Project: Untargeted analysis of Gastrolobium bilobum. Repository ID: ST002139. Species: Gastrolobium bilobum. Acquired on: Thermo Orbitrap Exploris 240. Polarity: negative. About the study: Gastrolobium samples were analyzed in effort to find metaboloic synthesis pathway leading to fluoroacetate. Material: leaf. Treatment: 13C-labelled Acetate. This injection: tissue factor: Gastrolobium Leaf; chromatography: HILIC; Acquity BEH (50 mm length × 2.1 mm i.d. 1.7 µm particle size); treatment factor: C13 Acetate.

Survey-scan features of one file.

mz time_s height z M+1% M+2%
227.0537 217 4.8e4 - - -
98.9391 217 3.3e5 - - -
363.9435 217 4.3e4 - - -
98.9391 218 3.8e5 - - -
208.8250 218 4.6e4 - - -
115.9207 218 4.3e5 - - -
144.9156 218 5.1e4 - - -
130.9396 218 6.2e4 - - -
144.9141 219 5.1e4 - - -
359.8452 219 4.6e4 - - -
79.0176 220 4.5e4 - - -
91.0242 220 4.5e4 - - -
91.0118 220 4.4e4 - - -
227.0586 220 6.2e4 - - -
90.9998 221 2.7e5 - - -
144.9160 221 6.1e4 - - -
200.8517 221 4.7e4 - - -
227.0549 221 5.4e4 - - -
91.0002 222 2.9e5 - - -
130.9396 222 7.4e4 - - -
91.0004 222 2.1e5 - - -
200.8517 222 4.4e4 - - -
160.0377 223 4.8e4 - - -
227.0534 223 4.5e4 - - -
219.8497 223 4.5e4 - - -
98.9391 224 4.2e5 - - -
165.9291 224 4.9e4 - - -
68.0142 224 4.4e4 - - -
227.0594 224 6.2e4 - - -
314.7845 226 4.4e4 - - -
227.0543 226 5.8e4 - - -
